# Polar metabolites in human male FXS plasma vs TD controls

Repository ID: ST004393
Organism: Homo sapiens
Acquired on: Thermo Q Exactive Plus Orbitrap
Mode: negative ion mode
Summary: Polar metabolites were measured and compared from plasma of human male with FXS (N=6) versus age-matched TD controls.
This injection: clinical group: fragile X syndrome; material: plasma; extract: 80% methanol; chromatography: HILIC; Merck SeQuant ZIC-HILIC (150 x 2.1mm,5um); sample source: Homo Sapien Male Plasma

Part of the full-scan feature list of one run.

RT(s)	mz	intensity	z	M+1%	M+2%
428	165.005	4.4e5	-	-	-
428	222.098	2.5e5	-	-	-
428	287.052	1.9e5	-	-	-
428	139.025	1.7e5	-	-	-
428	316.981	1.6e5	1	13	-
428	167.035	1.3e5	-	-	-
428	96.019	1.1e5	-	-	-
428	297.022	1.0e5	-	-	-
428	191.019	8.2e4	-	-	-
428	236.078	7.0e4	-	-	-
430	167.028	5.2e5	-	-	-
430	189.002	5.1e5	-	-	-
430	183.015	3.3e5	-	-	-
430	87.019	3.0e5	-	-	-
430	112.998	2.5e5	-	-	-
430	76.003	2.4e5	-	-	-
430	146.054	1.9e5	-	-	-
430	94.976	1.9e5	-	-	-
430	167.089	1.8e5	-	-	-
430	199.010	1.5e5	-	-	-
430	139.001	1.0e5	-	-	-
430	185.046	9.7e4	-	-	-
430	266.947	9.3e4	-	-	-
430	112.014	8.7e4	-	-	-
430	117.045	8.7e4	-	-	-
430	212.057	8.1e4	-	-	-
430	154.086	8.1e4	-	-	-
430	178.073	7.2e4	-	-	-
430	485.134	6.9e4	1	22	-
430	72.008	6.8e4	-	-	-
430	479.197	1.2e5	1	29	-
431	167.013	6.3e5	-	-	-
431	169.024	5.1e5	-	-	-
433	124.014	4.4e5	-	-	-
433	167.026	3.6e5	-	-	-
433	94.983	1.6e5	-	-	-
433	167.008	1.4e5	-	-	-
433	142.040	1.2e5	-	-	-
433	493.213	1.2e5	1	25	-
433	123.030	8.9e4	-	-	-
433	188.093	8.8e4	-	-	-
433	222.978	8.5e4	-	-	-
433	74.992	8.3e4	-	-	-
433	220.084	7.5e4	-	-	-
433	84.942	6.7e4	-	-	-
434	130.040	8.7e5	-	-	-
434	136.051	8.2e5	-	-	-
434	133.051	8.2e5	-	-	-
434	105.045	7.9e5	-	-	-
434	159.067	7.4e5	-	-	-
434	107.024	5.5e5	-	-	-
434	162.066	4.8e5	-	-	-
434	172.062	4.7e5	-	-	-
434	177.077	3.8e5	-	-	-
434	160.051	3.7e5	-	-	-
434	146.071	3.4e5	-	-	-
434	116.024	3.4e5	-	-	-
434	146.035	3.3e5	-	-	-
434	213.089	3.1e5	-	-	-
434	190.073	2.8e5	-	-	-
434	94.003	2.7e5	-	-	-
434	214.073	2.7e5	-	-	-
434	164.046	2.7e5	-	-	-
434	225.089	2.4e5	-	-	-
434	161.082	2.2e5	-	-	-
434	156.056	2.1e5	-	-	-
434	152.045	2.1e5	-	-	-
434	160.062	1.9e5	-	-	-
434	134.071	1.9e5	-	-	-
434	155.036	1.8e5	-	-	-
434	120.019	1.8e5	-	-	-
434	212.094	1.8e5	-	-	-
434	174.067	1.7e5	-	-	-
434	147.030	1.7e5	-	-	-
434	165.077	1.7e5	-	-	-
434	164.082	1.7e5	-	-	-
434	203.093	1.7e5	-	-	-
434	162.078	1.6e5	-	-	-
434	158.035	1.6e5	-	-	-
434	547.043	1.6e5	-	-	-
434	196.062	1.6e5	-	-	-
434	178.061	1.5e5	-	-	-
434	89.013	1.5e5	-	-	-
434	169.051	1.5e5	-	-	-
434	182.046	1.5e5	-	-	-
434	199.073	1.4e5	-	-	-
434	158.071	1.4e5	-	-	-
434	135.067	1.4e5	-	-	-
434	176.046	1.4e5	-	-	-
434	140.045	1.3e5	-	-	-
434	204.088	1.3e5	-	-	-
434	203.056	1.2e5	-	-	-
434	115.014	1.2e5	-	-	-
434	97.003	1.2e5	-	-	-
434	98.035	1.2e5	-	-	-
434	176.082	1.1e5	-	-	-
434	149.035	1.1e5	-	-	-
434	151.062	1.0e5	-	-	-
434	213.078	1.0e5	-	-	-
434	174.041	1.0e5	-	-	-
434	115.029	9.7e4	-	-	-
434	180.077	9.1e4	-	-	-
434	108.032	8.6e4	-	-	-
434	153.030	8.2e4	-	-	-
434	147.055	8.0e4	-	-	-
434	169.021	7.6e4	-	-	-
434	190.062	7.5e4	-	-	-
434	245.115	7.3e4	-	-	-
434	218.068	7.1e4	-	-	-
435	94.992	1.3e5	-	-	-
435	218.104	6.9e4	-	-	-
436	297.823	1.2e5	-	-	-
436	299.820	7.9e4	-	-	-
437	102.055	7.2e5	-	-	-
437	255.822	6.6e5	-	-	-
437	330.862	6.2e5	1	15	-
437	257.819	5.6e5	-	-	-
437	141.018	3.4e5	-	-	-
437	142.916	2.3e5	-	-	-
437	140.918	2.1e5	-	-	-
437	259.816	1.9e5	-	-	-
437	221.842	6.9e4	-	-	-
438	332.860	7.2e5	1	13	11
438	212.785	6.1e5	-	-	-
438	260.731	3.0e5	-	-	-
438	260.980	2.7e5	-	-	-
438	255.882	2.0e5	1	5	-
438	253.884	1.8e5	-	-	-
438	220.776	1.6e5	-	-	-
438	410.837	1.5e5	1	21	12
438	408.839	1.3e5	1	24	-
438	167.042	1.2e5	-	-	-
438	256.735	1.2e5	-	-	-
438	171.138	9.4e4	-	-	-
438	230.969	9.2e4	-	-	-
438	226.976	9.0e4	-	-	-
438	228.971	8.6e4	-	-	-
438	258.733	2.6e5	-	-	-
440	218.778	4.8e5	-	-	-
440	224.979	2.2e5	-	-	-
440	262.728	1.7e5	-	-	-
440	264.726	9.3e4	-	-	-
440	136.039	7.5e4	-	-	-
440	154.086	6.8e4	-	-	-
441	199.804	7.8e5	-	-	-
441	91.029	7.4e5	-	-	-
441	96.055	1.4e5	-	-	-
441	193.815	1.0e5	-	-	-
441	268.929	1.0e5	-	-	-
441	175.828	1.0e5	-	-	-
441	219.087	9.8e4	-	-	-
441	270.927	8.2e4	-	-	-
443	258.982	3.1e5	-	-	-
443	201.801	1.8e5	-	-	-
443	239.003	1.1e5	-	-	-
443	256.879	1.1e5	-	-	-
443	262.941	8.2e4	-	-	-
443	202.997	8.1e4	-	-	-
443	178.814	7.5e4	-	-	-
443	215.056	7.4e4	-	-	-
443	253.019	2.1e5	-	-	-
443	299.125	7.0e4	-	-	-
444	262.996	2.7e5	-	-	-
444	260.998	2.6e5	-	-	-
444	164.835	2.6e5	-	-	-
444	136.891	2.2e5	-	-	-
444	130.956	1.4e5	-	-	-
444	328.169	1.2e5	1	21	-
444	257.939	1.2e5	-	-	-
444	166.050	7.7e4	-	-	-
444	260.944	6.6e4	-	-	-
445	182.824	3.3e5	-	-	-
445	177.040	2.0e5	-	-	-
445	184.822	1.8e5	-	-	-
445	155.910	1.4e5	-	-	-
445	163.024	1.3e5	-	-	-
445	212.936	8.5e4	-	-	-
445	286.048	7.5e4	-	-	-
445	209.787	6.9e4	-	-	-
447	133.051	8.4e5	-	-	-
447	91.029	6.9e5	-	-	-
447	163.839	6.2e5	-	-	-
447	138.874	5.4e5	-	-	-
447	212.928	3.1e5	-	-	-
447	180.826	2.1e5	-	-	-
447	140.871	1.8e5	-	-	-
447	335.982	1.6e5	-	-	-
447	176.057	1.4e5	-	-	-
447	97.003	1.3e5	-	-	-
447	230.904	1.2e5	-	-	-
447	137.023	1.2e5	-	-	-
447	148.062	1.1e5	-	-	-
447	199.062	8.9e4	-	-	-
447	171.077	8.6e4	-	-	-
447	316.902	8.0e4	-	-	-
447	157.907	7.1e4	-	-	-
448	165.837	4.9e5	-	-	-
448	136.876	4.8e5	-	-	-
448	335.902	1.9e5	-	-	-
448	82.945	1.4e5	-	-	-
448	167.833	1.3e5	-	-	-
448	212.094	1.1e5	-	-	-
448	289.070	1.1e5	-	-	-
448	336.899	7.7e5	1	26	13
448	314.906	6.9e5	-	-	-
448	259.921	2.8e5	1	17	-
448	334.913	6.8e4	-	-	-
450	189.087	6.8e5	-	-	-
450	234.921	5.9e5	-	-	-
450	198.954	5.8e5	-	-	-
450	246.057	5.7e5	-	-	-
450	146.866	5.1e5	-	-	-
450	144.869	5.0e5	-	-	-
450	329.923	4.7e5	-	-	-
450	311.912	3.9e5	-	-	-
450	134.883	3.8e5	-	-	-
450	96.921	3.5e5	-	-	-
450	157.036	2.9e5	-	-	-
450	346.891	2.7e5	1	17	40
450	166.834	2.5e5	-	-	-
450	248.054	2.3e5	-	-	-
450	396.865	1.6e5	1	34	25
450	207.068	1.4e5	-	-	-
450	362.027	1.3e5	-	-	-
450	510.876	1.1e5	-	-	-
450	152.883	1.0e5	-	-	-
450	78.958	9.6e4	-	-	-
450	219.053	9.5e4	-	-	-
450	149.035	9.3e4	-	-	-
450	159.844	8.5e4	-	-	-
450	188.093	8.2e4	-	-	-
450	270.798	8.0e4	-	-	-
450	208.944	7.8e4	-	-	-
450	224.040	7.2e4	-	-	-
450	370.869	2.4e5	1	29	17
451	233.924	8.4e5	1	14	9
451	287.912	6.6e5	1	14	47
451	310.902	6.3e5	1	17	13
451	164.839	5.8e5	-	-	-
451	112.984	5.7e5	-	-	-
451	292.892	5.0e5	-	-	-
451	257.925	4.3e5	-	-	-
451	377.086	4.2e5	1	15	37
451	268.902	3.4e5	-	-	-
451	215.067	3.0e5	-	-	-
451	145.061	2.8e5	-	-	-
451	245.043	2.2e5	-	-	-
451	191.019	2.0e5	-	-	-
451	174.954	1.8e5	-	-	-
451	136.862	1.8e5	-	-	-
451	260.918	1.7e5	-	-	-
451	148.863	1.7e5	-	-	-
451	197.022	1.5e5	-	-	-
451	252.942	1.5e5	-	-	-
451	270.899	1.4e5	-	-	-
451	197.957	1.4e5	-	-	-
451	346.879	1.2e5	1	24	48
451	315.905	1.2e5	-	-	-
451	156.043	1.1e5	-	-	-
451	286.048	1.1e5	-	-	-
451	293.891	1.1e5	-	-	-
451	137.940	1.1e5	-	-	-
451	102.018	1.0e5	-	-	-
451	278.929	9.8e4	-	-	-
451	264.781	8.5e4	-	-	-
451	262.784	7.0e4	-	-	-
451	302.066	8.9e5	1	12	37
451	284.049	6.2e5	-	-	-
451	257.036	2.0e5	-	-	-
451	267.035	9.8e4	-	-	-
451	279.039	8.4e4	-	-	-
451	442.867	8.2e4	1	20	47
453	98.966	9.0e5	-	-	-
453	192.087	8.3e5	-	-	-
453	162.842	6.5e5	-	-	-
453	364.889	5.8e5	1	18	46
453	129.018	5.4e5	-	-	-
453	211.931	4.4e5	-	-	-
453	275.935	2.6e5	-	-	-
453	277.931	1.7e5	1	12	-
453	146.045	1.7e5	-	-	-
453	290.906	1.6e5	-	-	-
453	268.801	1.0e5	-	-	-
453	103.002	9.9e4	-	-	-
453	484.880	8.8e4	-	-	-
453	266.804	8.1e4	-	-	-
453	247.040	7.9e4	-	-	-
453	121.032	7.2e4	-	-	-
453	363.023	3.8e5	1	13	5
454	134.894	6.2e5	-	-	-
454	326.065	2.6e5	1	7	26
454	128.932	2.6e5	-	-	-
454	280.104	2.5e5	-	-	-
454	105.018	2.3e5	-	-	-
454	243.018	1.1e5	-	-	-
454	290.088	6.8e5	1	15	-
454	250.093	3.3e5	1	5	-
455	132.867	6.4e5	-	-	-
455	283.030	4.4e5	-	-	-
455	134.864	4.2e5	-	-	-
455	142.050	2.7e5	-	-	-
455	282.034	1.3e5	-	-	-
455	318.010	1.1e5	-	-	-
455	150.886	9.7e4	-	-	-
455	150.041	9.4e4	-	-	-
455	197.093	8.7e4	-	-	-
455	135.894	8.7e4	-	-	-
455	84.942	8.5e4	-	-	-
455	158.846	8.3e4	-	-	-
456	319.007	3.2e5	1	20	52
456	229.083	2.4e5	-	-	-
456	275.054	1.0e5	-	-	-
457	169.833	2.3e5	-	-	-
457	369.121	1.6e5	1	24	-
457	138.019	1.2e5	-	-	-
457	140.034	1.0e5	-	-	-
457	159.077	9.7e4	-	-	-
457	139.039	7.3e4	-	-	-
458	133.051	9.1e5	-	-	-
458	172.062	5.5e5	-	-	-
458	144.056	4.4e5	-	-	-
458	214.073	3.3e5	-	-	-
458	158.046	3.2e5	-	-	-
458	213.089	3.2e5	-	-	-
458	183.067	2.8e5	-	-	-
458	133.040	2.8e5	-	-	-
458	135.055	2.5e5	-	-	-
458	200.093	2.3e5	-	-	-
458	185.083	2.3e5	-	-	-
458	161.082	2.1e5	-	-	-
458	89.013	2.0e5	-	-	-
458	119.060	2.0e5	-	-	-
458	160.061	1.9e5	-	-	-
458	167.836	1.8e5	-	-	-
458	133.059	1.7e5	-	-	-
458	191.093	1.7e5	-	-	-
458	158.071	1.6e5	-	-	-
458	230.105	1.5e5	-	-	-
458	211.073	1.4e5	-	-	-
458	142.040	1.4e5	-	-	-
458	204.089	1.2e5	-	-	-
458	182.046	1.2e5	-	-	-
458	144.066	1.2e5	-	-	-
458	170.046	1.2e5	-	-	-
458	169.051	1.1e5	-	-	-
458	214.783	1.0e5	-	-	-
458	187.097	1.0e5	-	-	-
458	162.030	9.8e4	-	-	-
458	180.066	9.6e4	-	-	-
458	251.105	9.6e4	-	-	-
458	132.038	9.3e4	-	-	-
458	197.083	9.2e4	-	-	-
458	260.980	8.7e4	-	-	-
458	217.072	7.9e4	-	-	-
458	226.109	7.6e4	-	-	-
458	220.083	7.5e4	-	-	-
460	203.093	1.5e5	-	-	-
460	258.982	1.0e5	-	-	-
460	109.028	9.3e4	-	-	-
460	127.039	8.4e4	-	-	-
460	194.905	8.4e4	-	-	-
461	96.976	7.3e5	-	-	-
461	176.825	6.4e5	-	-	-
461	259.816	2.4e5	-	-	-
461	255.822	6.2e5	-	-	-
461	257.819	5.6e5	-	-	-
461	297.823	7.7e4	-	-	-
461	221.842	7.5e4	-	-	-
463	225.089	2.3e5	-	-	-
463	95.012	2.1e5	-	-	-
463	175.828	1.6e5	-	-	-
463	167.057	9.8e4	-	-	-
463	178.822	8.3e4	-	-	-
463	221.104	6.9e4	-	-	-
464	239.023	2.4e5	-	-	-
464	84.008	2.2e5	-	-	-
464	275.000	1.8e5	-	-	-
464	212.020	1.2e5	-	-	-
464	123.901	9.8e4	-	-	-
464	276.997	7.2e4	-	-	-
464	370.987	7.1e4	-	-	-
465	75.007	8.8e5	-	-	-
465	308.099	3.4e5	1	17	-
465	253.915	1.7e5	-	-	-
465	176.057	1.2e5	-	-	-
465	251.918	1.1e5	-	-	-
465	94.992	1.0e5	-	-	-
465	255.912	9.9e4	-	-	-
465	136.039	8.8e4	-	-	-
465	141.066	8.7e4	-	-	-
465	94.950	6.8e4	-	-	-
467	201.077	2.4e5	-	-	-
467	108.038	1.9e5	-	-	-
467	96.055	1.7e5	-	-	-
467	156.056	1.4e5	-	-	-
467	199.073	1.3e5	-	-	-
467	72.008	1.3e5	-	-	-
467	146.054	1.3e5	-	-	-
468	74.023	8.8e5	-	-	-
468	176.043	4.0e5	-	-	-
